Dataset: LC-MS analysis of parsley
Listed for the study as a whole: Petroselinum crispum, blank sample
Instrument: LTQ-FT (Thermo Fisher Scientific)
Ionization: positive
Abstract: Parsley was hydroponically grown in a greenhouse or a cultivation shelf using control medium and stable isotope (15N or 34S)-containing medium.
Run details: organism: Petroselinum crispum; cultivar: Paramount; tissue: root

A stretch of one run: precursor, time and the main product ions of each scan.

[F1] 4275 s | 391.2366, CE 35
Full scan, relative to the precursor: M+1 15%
strong (>30%): 161.0844
medium (5-30%): 131.0106 143.0299 185.0131 373.1602
weak (<5%): 115.0657

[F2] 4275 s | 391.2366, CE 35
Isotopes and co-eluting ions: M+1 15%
strong (>30%): 160.9756
medium (5-30%): 130.9864 142.9971 162.0823 185.0145 186.0275 373.1982 374.2474
weak (<5%): 114.9795 132.0348 143.9849 149.0766

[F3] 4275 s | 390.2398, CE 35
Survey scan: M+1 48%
strong (>30%): 160.0334
medium (5-30%): 129.9662 131.0841 142.0325 143.0405 184.0264 185.0997 372.2068 373.1538
weak (<5%): 114.0357 260.2500 382.1851

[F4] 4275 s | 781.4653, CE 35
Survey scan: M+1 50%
strong (>30%): 737.6071 763.2426 763.9363
medium (5-30%): 253.0078 289.2266 519.5543 535.4022 585.6743 599.8467 619.2789 635.4907 658.3190 665.4036 683.2638 702.8054 704.7609 726.0486 745.7179

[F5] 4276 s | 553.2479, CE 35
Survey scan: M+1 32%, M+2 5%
strong (>30%): 405.2749
medium (5-30%): 423.1969 477.4180
weak (<5%): 181.0228 311.2397 319.2515 476.7416 535.3250

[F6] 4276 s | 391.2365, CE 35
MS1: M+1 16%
strong (>30%): 160.9624
medium (5-30%): 115.0506 131.0596 143.0130 184.9891 373.1546

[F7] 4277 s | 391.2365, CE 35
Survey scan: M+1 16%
strong (>30%): 160.9712
medium (5-30%): 131.0077 142.9545 162.0180 185.0248 373.1749 374.2117
weak (<5%): 115.0507 132.0680 144.0805 149.0509 186.1039

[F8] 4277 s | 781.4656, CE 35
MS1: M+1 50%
strong (>30%): 539.1675 763.5298
medium (5-30%): 419.3098 481.6656 553.3275 585.5953 605.4946 651.7316 661.3818 687.6094 700.6131 715.7280 720.7073 723.3564 734.5037 737.9258 764.9689 766.4991

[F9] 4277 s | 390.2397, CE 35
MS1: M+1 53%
strong (>30%): 159.9964
medium (5-30%): 130.0217 131.0370 141.9166 143.0763 184.0332 185.0650 372.1897
weak (<5%): 114.0976 114.8872 373.1693

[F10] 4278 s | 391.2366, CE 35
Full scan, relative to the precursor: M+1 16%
strong (>30%): 160.9532
medium (5-30%): 130.9617 143.0081 162.0770 185.0037 186.0892 373.2243 374.2693
weak (<5%): 115.0521 116.0281 132.0320 144.0357

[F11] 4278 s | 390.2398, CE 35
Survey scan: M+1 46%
strong (>30%): 160.0185
medium (5-30%): 130.1038 130.9857 141.9934 143.0000 184.0072 184.9941 372.2735 373.2812
weak (<5%): 113.9961 259.3100 266.0954

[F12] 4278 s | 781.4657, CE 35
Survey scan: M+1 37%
strong (>30%): 664.9901 763.5788
medium (5-30%): 290.8919 343.1682 415.8225 463.2028 501.5016 511.4427 541.6287 551.3608 587.5884 605.6309 611.8351 622.9174 655.8030 701.7806 749.4993 753.7679

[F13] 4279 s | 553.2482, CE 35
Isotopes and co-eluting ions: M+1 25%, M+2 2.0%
strong (>30%): 405.2504
medium (5-30%): 423.3607 477.3998
weak (<5%): 181.0027 319.2393 422.6749 535.4189

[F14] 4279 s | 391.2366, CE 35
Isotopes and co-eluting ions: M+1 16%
strong (>30%): 160.9654
medium (5-30%): 114.9500 130.9541 142.9679 184.9988 373.2581
weak (<5%): 345.3427

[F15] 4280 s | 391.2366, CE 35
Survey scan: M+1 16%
strong (>30%): 160.9976
medium (5-30%): 130.9632 142.9822 161.9961 185.0233 373.1970 374.2316
weak (<5%): 115.0625 132.0415 144.0147 149.1042 186.0162

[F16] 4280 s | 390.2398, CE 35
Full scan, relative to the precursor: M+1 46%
strong (>30%): 160.0461
medium (5-30%): 129.9691 131.0150 141.9878 142.9877 184.0299 185.1188 372.3159 373.1720
weak (<5%): 114.0416 148.0468

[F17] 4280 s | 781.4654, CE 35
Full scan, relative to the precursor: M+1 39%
strong (>30%): 737.6260 763.6955
medium (5-30%): 321.1841 345.0606 355.7044 425.1834 489.3932 559.4506 587.5175 613.4731 657.4597 672.7863 677.5129 701.7475 705.5807 731.9756 749.4207 763.0087

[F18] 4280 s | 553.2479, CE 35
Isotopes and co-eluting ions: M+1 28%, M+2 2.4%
strong (>30%): 405.3393
medium (5-30%): 404.2628 423.2531 477.4658
weak (<5%): 181.0700 311.1971 422.0760 476.7983 535.4363

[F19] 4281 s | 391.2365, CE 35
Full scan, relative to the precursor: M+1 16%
strong (>30%): 160.9920
medium (5-30%): 131.0561 142.9874 185.1216 373.2511
weak (<5%): 115.0149 149.0300

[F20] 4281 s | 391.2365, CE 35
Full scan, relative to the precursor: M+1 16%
strong (>30%): 160.9830
medium (5-30%): 130.9784 143.0511 162.0925 185.0043 373.1680 374.2611
weak (<5%): 115.0988 132.0462 144.0139 148.9650 186.0105

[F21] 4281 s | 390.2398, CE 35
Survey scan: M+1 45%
strong (>30%): 160.0674
medium (5-30%): 130.0817 131.0644 142.0072 143.0743 184.0922 185.1530 372.2661 373.2505
weak (<5%): 114.0668 115.1149 148.1171 260.2639 261.2792 282.1817

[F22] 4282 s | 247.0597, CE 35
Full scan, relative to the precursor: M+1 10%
strong (>30%): 232.0307
weak (<5%): 217.0445

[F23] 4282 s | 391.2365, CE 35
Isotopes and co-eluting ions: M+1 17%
strong (>30%): 160.9881 185.0651
medium (5-30%): 115.0470 130.9622 142.9694 373.1614
weak (<5%): 148.9941

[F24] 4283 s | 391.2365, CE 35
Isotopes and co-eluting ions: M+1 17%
strong (>30%): 161.0061
medium (5-30%): 130.9523 142.9796 162.0107 185.0323 186.0117 373.2063 374.1879
weak (<5%): 115.0211 132.0561 144.0445 149.1044 261.2304

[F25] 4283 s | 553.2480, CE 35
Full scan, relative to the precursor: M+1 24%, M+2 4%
strong (>30%): 405.2739
medium (5-30%): 423.0278 477.1703
weak (<5%): 181.0620 311.1678 403.6836 535.4050

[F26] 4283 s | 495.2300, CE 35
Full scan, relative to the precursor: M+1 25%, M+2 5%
strong (>30%): 365.1425
medium (5-30%): 219.0821 243.1730 253.1775 275.1615 477.3039
weak (<5%): 173.0756 189.1102 218.2077 235.0584 252.0149 319.3123 347.3487 373.3335 431.1200 476.3744

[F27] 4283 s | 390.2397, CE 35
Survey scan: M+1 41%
strong (>30%): 159.9733
medium (5-30%): 130.0378 131.0904 141.9563 142.9745 184.1105 185.0952 372.2280 373.2768
weak (<5%): 114.0861 115.0153 147.9234 261.1918 344.2934

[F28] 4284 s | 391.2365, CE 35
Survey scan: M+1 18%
strong (>30%): 160.9861
medium (5-30%): 115.0262 130.9445 143.0360 185.0547 373.2583
weak (<5%): 149.0253 261.0913

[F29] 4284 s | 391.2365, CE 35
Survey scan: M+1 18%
strong (>30%): 160.9788
medium (5-30%): 130.9435 142.9936 162.0590 185.0067 373.2028 374.2861
weak (<5%): 114.9684 132.0450 144.0365 149.0363 186.0106 261.2799

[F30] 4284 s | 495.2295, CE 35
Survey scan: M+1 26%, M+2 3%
strong (>30%): 365.1635
medium (5-30%): 219.1988 243.2513 253.1901 275.2674 477.3721
weak (<5%): 173.0078 189.0977 218.2373 235.1059 252.0952 319.2444 347.2888 355.4194 366.1045 373.4221 431.2865 476.2838

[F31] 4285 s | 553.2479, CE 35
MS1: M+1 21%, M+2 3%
strong (>30%): 405.2465
medium (5-30%): 423.2907 477.3121
weak (<5%): 311.1742 319.1939 406.2419 422.4063 535.3942

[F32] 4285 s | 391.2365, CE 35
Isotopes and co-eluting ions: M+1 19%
strong (>30%): 160.9664
medium (5-30%): 114.9725 130.9501 142.9832 185.0067 373.2650

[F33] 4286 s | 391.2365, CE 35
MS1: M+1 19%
strong (>30%): 160.9845
medium (5-30%): 131.0050 142.9988 162.0612 185.0257 373.2156 374.3061
weak (<5%): 114.9606 131.9976 143.9917 149.0883 186.0000 261.2034

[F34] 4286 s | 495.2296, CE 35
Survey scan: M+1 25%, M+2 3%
strong (>30%): 365.0780
medium (5-30%): 219.1307 243.1158 253.0602 275.1492 477.3020
weak (<5%): 173.1387 189.1212 218.0829 235.0941 252.2846 347.0975 355.3372 373.3196 431.0023

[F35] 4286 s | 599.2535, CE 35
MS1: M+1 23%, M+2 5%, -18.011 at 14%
strong (>30%): 567.3677
medium (5-30%): 523.3355 566.3413
weak (<5%): 247.0345 259.1353 277.1033 323.3524 349.3181 419.2944 459.3173 491.3137 503.4402 522.5429 555.4246 581.3741

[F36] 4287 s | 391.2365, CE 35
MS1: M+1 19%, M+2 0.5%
strong (>30%): 161.0463 185.0726
medium (5-30%): 115.0296 130.9479 142.9727 373.1390
weak (<5%): 149.0704 261.2546

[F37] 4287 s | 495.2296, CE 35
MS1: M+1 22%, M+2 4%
strong (>30%): 365.0831
medium (5-30%): 219.0662 243.2639 253.1653 275.1671 477.4122
weak (<5%): 173.0125 189.0780 218.0602 235.1488 319.1301 347.2902 355.3076 373.2809 430.8613 476.7688

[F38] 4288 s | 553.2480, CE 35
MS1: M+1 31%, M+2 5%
strong (>30%): 405.3161
medium (5-30%): 423.2078 477.3578
weak (<5%): 181.0096 311.2249 422.2871 535.3190

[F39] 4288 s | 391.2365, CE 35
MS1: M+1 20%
strong (>30%): 160.9858
medium (5-30%): 115.0083 130.9427 142.9643 184.9785 373.1758
weak (<5%): 159.9175 261.2569

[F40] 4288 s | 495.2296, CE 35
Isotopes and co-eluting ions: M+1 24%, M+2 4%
strong (>30%): 365.1171
medium (5-30%): 219.1057 243.2147 253.0897 275.2577 477.4746
weak (<5%): 173.1250 189.0998 218.0626 235.1442 319.2440 347.3793 355.3420 365.8816 373.2471 431.1881 476.8443

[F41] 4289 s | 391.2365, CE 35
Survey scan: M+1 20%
strong (>30%): 160.9819
medium (5-30%): 130.9981 142.9753 162.0329 185.0276 261.2128 373.1947 374.2638
weak (<5%): 115.0239 132.0640 143.9871 149.0615 186.1086 262.2526

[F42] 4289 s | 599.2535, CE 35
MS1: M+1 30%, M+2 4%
strong (>30%): 567.3618
medium (5-30%): 523.3212 566.4880
weak (<5%): 247.1100 259.0812 277.1904 323.1964 349.2304 459.3652 490.8401 491.4686 503.3356 522.2275 549.4296 581.4150

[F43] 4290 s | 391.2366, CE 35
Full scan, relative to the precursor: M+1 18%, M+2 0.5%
strong (>30%): 161.0565
medium (5-30%): 115.0653 130.9663 142.9512 185.0007 261.1664 373.2222
weak (<5%): 160.0950

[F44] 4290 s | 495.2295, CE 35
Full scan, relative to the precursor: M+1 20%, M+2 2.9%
strong (>30%): 365.1320
medium (5-30%): 219.1332 243.1461 253.0956 275.1393 477.4302
weak (<5%): 173.0173 189.0055 218.1958 235.1068 252.2582 319.0537 347.2466 355.3265 373.3702 431.1300 476.7347

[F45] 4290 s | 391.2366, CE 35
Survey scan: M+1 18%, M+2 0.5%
strong (>30%): 161.0201
medium (5-30%): 114.9966 130.9848 143.0324 162.0584 185.0475 186.1223 261.2299 373.2412 374.2759
weak (<5%): 132.0674 144.0566 149.0906 262.2743

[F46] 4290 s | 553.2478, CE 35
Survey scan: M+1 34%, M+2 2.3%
strong (>30%): 405.3053
medium (5-30%): 423.3250 477.3112
weak (<5%): 180.9511 311.2609 319.1567 535.2391

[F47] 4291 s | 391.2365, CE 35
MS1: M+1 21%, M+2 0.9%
strong (>30%): 160.9717
medium (5-30%): 131.0266 142.9462 185.0176 261.2997 373.2823
weak (<5%): 115.0360 149.0638 160.0445

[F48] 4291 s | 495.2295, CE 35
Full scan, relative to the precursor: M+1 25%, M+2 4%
strong (>30%): 365.1822
medium (5-30%): 219.0472 243.1585 253.1734 275.2621 477.3500
weak (<5%): 173.0816 189.0580 218.2297 235.0782 252.1461 319.0729 347.3291 355.3464 366.1712 373.3936 430.9936 476.7374

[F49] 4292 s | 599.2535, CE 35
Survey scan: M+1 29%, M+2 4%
strong (>30%): 567.3802
medium (5-30%): 523.3201 566.6072
weak (<5%): 247.0853 259.2018 277.1195 323.2984 349.2852 459.3552 491.4066 495.3351 503.3358 522.4948 549.3773 581.3354

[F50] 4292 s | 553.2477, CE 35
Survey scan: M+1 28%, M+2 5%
strong (>30%): 405.3163
medium (5-30%): 423.2640 477.2656
weak (<5%): 181.0022 311.2033 319.2527 535.4182

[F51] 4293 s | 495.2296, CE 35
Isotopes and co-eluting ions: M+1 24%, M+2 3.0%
strong (>30%): 365.0959
medium (5-30%): 219.0343 243.1051 253.1137 275.0836 477.2844
weak (<5%): 173.0435 189.0697 235.0603 252.2937 277.3067 319.2964 346.8158 355.4207 365.9014 373.3314 430.9524 476.5313

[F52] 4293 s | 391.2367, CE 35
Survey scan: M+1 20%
strong (>30%): 161.0487
medium (5-30%): 130.9606 142.9516 184.9902 261.1696 373.1890
weak (<5%): 115.0042 149.0282 160.1419 345.2544

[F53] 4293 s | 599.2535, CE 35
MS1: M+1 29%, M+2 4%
strong (>30%): 567.3703
medium (5-30%): 523.2708 566.6074
weak (<5%): 247.0252 255.0892 259.1146 277.1925 323.2411 349.3098 459.3357 491.3076 549.3721 581.4568

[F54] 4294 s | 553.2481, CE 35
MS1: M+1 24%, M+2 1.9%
strong (>30%): 405.2621
medium (5-30%): 423.2124 477.2827
weak (<5%): 180.9355 311.1533 319.2174 406.2214 422.3010 535.3870

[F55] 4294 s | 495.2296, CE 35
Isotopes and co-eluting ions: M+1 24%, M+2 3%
strong (>30%): 365.0740
medium (5-30%): 219.0689 243.2476 253.2150 275.1920 477.2777
weak (<5%): 173.2134 189.0394 201.0281 218.1510 235.0016 319.2253 347.1384 355.2509 365.8670 373.4536 430.9275

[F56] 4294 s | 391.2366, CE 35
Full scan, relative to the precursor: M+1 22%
strong (>30%): 160.9800
medium (5-30%): 131.0306 143.0162 185.0669 261.3224 373.2007
weak (<5%): 115.0393 149.0492

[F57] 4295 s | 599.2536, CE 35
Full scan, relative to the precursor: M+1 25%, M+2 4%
strong (>30%): 567.3697
medium (5-30%): 491.2730 523.3420 566.6508
weak (<5%): 247.0607 259.1160 277.1522 317.0766 323.3184 349.2747 459.4272 522.6024 549.4235 581.3574

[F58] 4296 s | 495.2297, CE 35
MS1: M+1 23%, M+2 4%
strong (>30%): 365.3183
medium (5-30%): 219.0920 243.1516 253.1724 275.1407 364.6747 477.4863
weak (<5%): 173.1343 189.0876 218.1932 235.0549 252.0742 319.1366 347.4086 355.4017 373.3115 458.8432 476.8121

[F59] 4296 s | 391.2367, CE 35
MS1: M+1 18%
strong (>30%): 160.9673
medium (5-30%): 131.0484 143.0265 185.0635 261.1809 373.2052
weak (<5%): 115.0145 149.0473 345.3908

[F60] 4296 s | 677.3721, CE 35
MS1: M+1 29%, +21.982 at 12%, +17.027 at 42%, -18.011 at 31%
strong (>30%): 568.6164 587.6160 631.0494 659.0723
medium (5-30%): 283.2206 311.3264 339.3807 461.3832 488.6677 511.4098 535.5663 585.6725 590.8527 615.2614 639.3680 661.1881 661.9042 668.3988
